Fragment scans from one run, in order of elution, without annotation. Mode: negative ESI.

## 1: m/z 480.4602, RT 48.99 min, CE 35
++++ [>70%]: 435.5129	452.8680	458.1984. +++ [30-70%]: 219.8519	281.0065	339.2107	369.1371	416.2495	420.8253	434.2942	462.0251. ++ [10-30%]: 169.1418	406.8893	416.9928.

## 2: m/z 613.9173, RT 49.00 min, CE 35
++++ [>70%]: 567.9858	584.2282	594.0858	604.2697. +++ [30-70%]: 380.0676	403.0471	526.3146	549.8371	550.6592	555.3508	570.0341	582.2889	596.1501. ++ [10-30%]: 575.3121.

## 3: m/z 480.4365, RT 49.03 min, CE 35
++++ [>70%]: 281.0575. +++ [30-70%]: 434.2174	457.4862	461.0282	461.9688	464.9430. ++ [10-30%]: 169.1022	324.1912	394.0605	395.9818	436.1997	443.8321	456.8014	463.1884.

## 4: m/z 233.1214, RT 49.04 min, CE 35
++++ [>70%]: 215.0875. + [<10%]: 189.0465	204.9041	217.0926.

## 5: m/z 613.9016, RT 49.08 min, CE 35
++++ [>70%]: 523.1924	567.4258	569.3109	595.8278. +++ [30-70%]: 357.0649	409.4063	525.7694	529.4509	541.6613	555.4053	568.2413	577.0439. ++ [10-30%]: 519.3181	524.1680.

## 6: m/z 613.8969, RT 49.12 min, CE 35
++++ [>70%]: 568.0056	596.7347	604.2431. +++ [30-70%]: 386.0046	465.3992	497.9052	529.2191	533.4265	545.8972	552.9035	556.6508	570.1354. ++ [10-30%]: 558.7654	601.9395.

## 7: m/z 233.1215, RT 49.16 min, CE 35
++++ [>70%]: 215.0868.

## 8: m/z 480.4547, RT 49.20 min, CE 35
++++ [>70%]: 393.2743	418.6612	445.2445	462.3943. +++ [30-70%]: 163.9235	331.2112	332.0365	434.1568	444.3246	454.3045	455.9280. ++ [10-30%]: 268.9955	409.2193	417.4740.

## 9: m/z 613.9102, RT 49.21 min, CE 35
++++ [>70%]: 567.6290. +++ [30-70%]: 339.2786	395.3848	517.9935	563.6040	581.5051	595.9758. ++ [10-30%]: 398.1542	513.1400	539.8614	569.1146	569.9808	597.0390	598.6475.

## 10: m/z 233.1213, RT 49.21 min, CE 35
++++ [>70%]: 215.0823. + [<10%]: 164.9044	186.9193	217.1571.

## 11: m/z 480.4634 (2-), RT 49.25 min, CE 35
++++ [>70%]: 462.2292. +++ [30-70%]: 331.1897	422.8870	433.9256	436.8126	441.0081. ++ [10-30%]: 324.1438	345.2520	396.3522	405.1160	412.8126	419.4512	435.1866	444.2353.

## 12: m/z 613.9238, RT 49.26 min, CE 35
++++ [>70%]: 476.9424	568.1318. +++ [30-70%]: 201.0084	465.2665	485.7374	540.0446	547.3265	562.7701	595.4641	596.2670	599.1325. ++ [10-30%]: 529.7095	569.3901.

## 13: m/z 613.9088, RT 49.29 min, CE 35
++++ [>70%]: 595.9295. +++ [30-70%]: 336.0674	461.2981	542.3369	567.8257	599.1656. ++ [10-30%]: 217.0787	263.2676	329.1546	547.3255	567.2081	577.3588	592.8342	594.1286.

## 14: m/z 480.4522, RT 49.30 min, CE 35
++++ [>70%]: 434.4738	462.0128. +++ [30-70%]: 377.1870	435.9765	447.4745. ++ [10-30%]: 281.2141	379.1792	384.2491	392.2258	398.9430	435.3533	450.9176	459.9099	463.3491.

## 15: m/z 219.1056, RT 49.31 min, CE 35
++++ [>70%]: 201.1027. + [<10%]: 174.9797	201.9328	203.0712.

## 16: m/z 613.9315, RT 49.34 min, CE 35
++++ [>70%]: 595.7845. +++ [30-70%]: 207.8193	405.2496	407.1005	452.0284	479.3430	490.5514	495.8979	524.2409	556.0234	567.1608	570.2634. ++ [10-30%]: 532.5978	549.9975.

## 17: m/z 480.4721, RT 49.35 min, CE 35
++++ [>70%]: 463.5127. +++ [30-70%]: 331.2145	434.0203	435.2918	448.0240	461.8454. ++ [10-30%]: 287.0415	292.9047	366.2948	368.2202	384.2947	411.9957	462.5204	471.3549.

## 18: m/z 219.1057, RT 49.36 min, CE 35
++++ [>70%]: 201.0604. ++ [10-30%]: 175.1035. + [<10%]: 201.9312	203.1095.

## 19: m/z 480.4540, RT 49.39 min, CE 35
++++ [>70%]: 435.2238	444.9346. +++ [30-70%]: 218.8669	219.9159	238.2254	269.0027	293.0604	380.3120	406.1792	407.1523	421.4441	442.8462	453.0446	462.4083.

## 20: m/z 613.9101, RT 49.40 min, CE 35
++++ [>70%]: 554.2783	567.8100	569.0517	595.4770. +++ [30-70%]: 287.2318	307.0977	342.0476	412.9910	489.2007	527.3265	569.7097	584.7545	596.8028. ++ [10-30%]: 394.1849.

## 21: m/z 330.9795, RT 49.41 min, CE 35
++++ [>70%]: 313.1670. +++ [30-70%]: 285.0744. ++ [10-30%]: 234.8036	295.2050. + [<10%]: 189.0958	200.8922	225.2224	229.2521	251.2323	280.9399	286.1192	287.0945	289.2434	315.7453.

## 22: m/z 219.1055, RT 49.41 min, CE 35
++++ [>70%]: 201.1179. + [<10%]: 175.0558	203.1062.

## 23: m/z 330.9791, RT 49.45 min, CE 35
++++ [>70%]: 285.0939	313.2608. ++ [10-30%]: 271.2105	287.0179. + [<10%]: 144.1277	211.0630	214.0433	234.8812	257.2346	269.2852	286.0038	295.3408	314.1801	316.9701.

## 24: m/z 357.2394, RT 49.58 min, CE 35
++++ [>70%]: 185.9846. ++ [10-30%]: 310.9946	313.2142	336.9785	339.3330. + [<10%]: 109.0735	226.2842	257.1195	299.1677	321.0930	322.3285	340.7629	341.4026	352.8924.

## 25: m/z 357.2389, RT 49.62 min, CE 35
++++ [>70%]: 186.1407. +++ [30-70%]: 310.9156	313.0469	339.2572. ++ [10-30%]: 291.0737	297.2753	336.9346. + [<10%]: 172.0222	184.8183	243.2810	322.2818	323.1905	337.7129	348.9974.

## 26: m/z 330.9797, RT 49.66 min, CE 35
++++ [>70%]: 285.1177	313.3079. ++ [10-30%]: 235.0949	269.2096	295.1187	303.3744. + [<10%]: 142.9844	174.1450	209.1757	247.2366	276.9960	287.1955	297.0834	310.6919.

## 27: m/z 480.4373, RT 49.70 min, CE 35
++++ [>70%]: 462.0614. +++ [30-70%]: 281.1153	331.1340	434.2806	442.1574. ++ [10-30%]: 268.0527	286.2881	336.9565	385.0576	412.3911	435.1450	436.8919	443.6866	463.2268.

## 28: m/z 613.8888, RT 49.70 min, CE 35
++++ [>70%]: 567.8411. +++ [30-70%]: 595.6109. ++ [10-30%]: 246.2674	253.0953	310.1982	407.2112	454.7943	509.4051	525.3592	534.5749	551.4116. + [<10%]: 401.6625	484.1863	545.8073.

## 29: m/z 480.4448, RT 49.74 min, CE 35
++++ [>70%]: 471.0408. +++ [30-70%]: 434.3325	435.2102	462.1758. ++ [10-30%]: 281.1291	292.1006	331.0718	383.1406	391.7266	405.3116	406.9163	411.9923	436.0981	463.2017.

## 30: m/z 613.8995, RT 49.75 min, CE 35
++++ [>70%]: 521.4370	522.0476	557.9244	568.0422	596.4802. +++ [30-70%]: 193.0829	379.4506	566.8514	570.4384	578.2787. ++ [10-30%]: 355.1104	507.8016.

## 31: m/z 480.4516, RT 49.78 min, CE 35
++++ [>70%]: 462.1695. +++ [30-70%]: 405.8405	434.2350	435.3911	436.3730	463.0303. ++ [10-30%]: 168.9846	337.1003	337.8965	350.8155	418.0424	442.3574	443.6999	461.0357.

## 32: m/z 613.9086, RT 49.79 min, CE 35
++++ [>70%]: 595.8109	610.9857. +++ [30-70%]: 443.5302	480.3970	544.9422	569.4878	578.4752	591.1288	594.1502	596.9904	604.6271. ++ [10-30%]: 558.0474	567.2703	570.2183.

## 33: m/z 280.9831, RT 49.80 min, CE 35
++++ [>70%]: 237.0806	264.9988. +++ [30-70%]: 263.1284. ++ [10-30%]: 235.0365. + [<10%]: 175.1905	179.1673	185.0750	193.2021	209.2595	213.1775	218.9503	239.0073	253.1914.

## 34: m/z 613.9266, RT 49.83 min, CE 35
++++ [>70%]: 576.8824	595.5610. +++ [30-70%]: 253.9964	524.7715	554.7403	567.5875	569.1752. ++ [10-30%]: 385.3171	427.0147	448.1136	502.1218	507.6986	568.2891	585.5132.

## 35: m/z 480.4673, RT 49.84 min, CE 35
++++ [>70%]: 437.1422	453.4212	460.3321. +++ [30-70%]: 332.1391	418.3383	434.1442	435.4099	436.3583	461.6751	462.4198. ++ [10-30%]: 219.8569	442.5049	444.2312	464.6684.

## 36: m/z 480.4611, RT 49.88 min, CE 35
++++ [>70%]: 433.9044. +++ [30-70%]: 331.1708	462.1357. ++ [10-30%]: 281.2396	293.9075	360.0115	368.1922	378.4155	384.3881	405.8101	411.6646	436.9763	459.9407	461.1364.

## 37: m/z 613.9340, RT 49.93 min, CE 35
++++ [>70%]: 569.4057	570.5818. +++ [30-70%]: 330.1144	337.1178	357.1613	440.3881	457.0045	552.9111	568.0037	595.5809	598.6352. ++ [10-30%]: 433.1799	527.9882.

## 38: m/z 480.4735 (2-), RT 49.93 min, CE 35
++++ [>70%]: 434.0548	462.2978. +++ [30-70%]: 320.1094	344.1677	411.9750	435.0955	456.5721	471.4553. ++ [10-30%]: 169.2046	180.9746	383.8409	396.2153	407.3734	435.7199.

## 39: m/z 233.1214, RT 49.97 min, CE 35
++++ [>70%]: 215.1898. + [<10%]: 188.7908	191.2153	217.2661.

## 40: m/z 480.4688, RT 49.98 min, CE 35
++++ [>70%]: 411.8878	461.8268. +++ [30-70%]: 281.1148	312.0582	349.4197	392.0372	417.0622	435.8816	441.3527	458.4187	463.2328	471.4665. ++ [10-30%]: 430.6696	434.1031.

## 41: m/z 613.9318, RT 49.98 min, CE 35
++++ [>70%]: 570.7134	581.8190	595.6078. +++ [30-70%]: 523.4335	539.1284	553.2557	567.4080	569.5765. ++ [10-30%]: 352.1900	495.3368	511.7902	517.7670	585.5870	604.2897.

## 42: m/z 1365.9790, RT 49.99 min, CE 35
++++ [>70%]: 1205.7769. +++ [30-70%]: 1321.5348. ++ [10-30%]: 1295.6440	1356.4193. + [<10%]: 1362.0723.

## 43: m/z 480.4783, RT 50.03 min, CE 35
++++ [>70%]: 434.6620	436.8724	462.3909. +++ [30-70%]: 444.2178	463.2180	465.2183. ++ [10-30%]: 378.1060	396.2292	410.9231	412.6645	442.0587	451.3851	456.8035	461.0800.

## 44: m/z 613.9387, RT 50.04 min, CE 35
++++ [>70%]: 505.4768	552.1868. +++ [30-70%]: 515.2619	524.1918	551.2493	586.2344	595.5800	604.7145. ++ [10-30%]: 566.8542	567.7812	569.6050.

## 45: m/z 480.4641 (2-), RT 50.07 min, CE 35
++++ [>70%]: 433.8040	461.8735. +++ [30-70%]: 217.2923	351.4418	376.1377	384.1290	388.1826	404.3700	436.4521	437.3689	462.4970. ++ [10-30%]: 280.3804	334.2647	393.3405.

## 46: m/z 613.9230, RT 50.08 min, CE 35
++++ [>70%]: 545.8452	599.6066	605.3962. +++ [30-70%]: 375.4335	411.2741	423.9236	465.9686	508.5061	525.3287	529.1724	547.8596	551.5858	567.9199	578.1996.

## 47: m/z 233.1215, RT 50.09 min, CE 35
++++ [>70%]: 215.1308. + [<10%]: 189.0495	213.0421	217.0574.

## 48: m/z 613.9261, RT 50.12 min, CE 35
++++ [>70%]: 570.3517. +++ [30-70%]: 446.3867	545.6890	567.5854	595.5773. ++ [10-30%]: 339.1702	439.3442	481.0471	533.5059	555.5544	571.1362	576.9255	577.7081	596.2115.

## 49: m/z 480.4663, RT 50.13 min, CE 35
++++ [>70%]: 331.1524	434.4033	435.2847. +++ [30-70%]: 396.7341	412.0499	436.9955	442.3954	444.2206	461.8216. ++ [10-30%]: 315.0325	332.3215	366.7386	401.9201	435.9557.

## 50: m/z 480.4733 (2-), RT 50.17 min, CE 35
++++ [>70%]: 433.6441. +++ [30-70%]: 434.7134	463.0745. ++ [10-30%]: 260.2607	281.3554	291.3659	301.1396	384.0542	412.1548	419.5446	427.4671	435.6544	439.0040	462.1747.

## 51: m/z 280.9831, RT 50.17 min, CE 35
++++ [>70%]: 237.0982. +++ [30-70%]: 263.0485	265.0928. ++ [10-30%]: 235.0744. + [<10%]: 135.8633	163.1871	193.1030	194.8892	198.9732	223.1370	224.9172	252.9648	263.7656.

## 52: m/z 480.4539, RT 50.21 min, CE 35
++++ [>70%]: 434.2725	437.2431. +++ [30-70%]: 281.1023	411.9636	417.0669	451.2636	461.1919	461.9196. ++ [10-30%]: 356.2981	417.9705	418.8568	434.9623	444.1805	457.0180.

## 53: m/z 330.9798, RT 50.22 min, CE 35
++++ [>70%]: 285.0853	313.2277. ++ [10-30%]: 172.7880	234.9616	287.1320. + [<10%]: 217.2642	243.9426	251.2601	269.3100	289.0820	291.0831	293.0647	294.8352	311.0454.

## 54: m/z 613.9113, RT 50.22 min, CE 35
++++ [>70%]: 568.2732	604.7657. +++ [30-70%]: 207.1203	285.0340	584.5693	590.1154	595.6246	596.2569. ++ [10-30%]: 381.2889	516.3107	518.2767	551.1151	569.7048	605.5302.

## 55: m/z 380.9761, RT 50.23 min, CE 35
++++ [>70%]: 362.7396. +++ [30-70%]: 284.8596	321.2272	335.1121	337.2075	361.0589	363.6572. ++ [10-30%]: 153.1691	230.9726	250.9717	288.2675	294.0781	312.8707	337.9302.

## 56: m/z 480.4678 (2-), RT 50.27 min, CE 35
++++ [>70%]: 436.3456	462.0317. +++ [30-70%]: 265.1474	309.0055	314.1274	329.9302	331.1097	349.0658	376.6424	433.9890	439.4045	444.0222. ++ [10-30%]: 169.2099	452.7480.

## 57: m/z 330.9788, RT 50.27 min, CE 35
++++ [>70%]: 285.0915	313.1143. ++ [10-30%]: 271.2390. + [<10%]: 215.0517	217.0530	225.0930	227.1237	235.0574	242.9942	288.1620	291.1580	295.2042	297.3452	311.2030.

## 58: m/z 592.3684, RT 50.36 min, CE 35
++++ [>70%]: 533.3023. ++ [10-30%]: 329.6501	487.2422	505.4267	546.0707	560.2247	573.9280	574.6279	575.4931. + [<10%]: 294.0023	297.1751	425.4741	472.2960	532.6625.

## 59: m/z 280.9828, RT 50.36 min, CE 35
++++ [>70%]: 237.0270. +++ [30-70%]: 263.0562	265.0855. ++ [10-30%]: 235.1116	253.1512. + [<10%]: 124.9267	184.8169	199.0201	208.8313	212.9035	233.8561	250.9735	261.0822	262.1167.

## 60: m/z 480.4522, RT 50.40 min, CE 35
++++ [>70%]: 311.9833	436.3231	437.0695	461.9569. +++ [30-70%]: 276.9827	281.1665	297.1530	328.7291	357.2797	374.1813	384.3550	395.1390	435.2321	465.2318.

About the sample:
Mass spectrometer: LTQ-FT (Thermo Fisher Scientific)
This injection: blank injection
Dataset: LC-MS analysis of parsley
Repository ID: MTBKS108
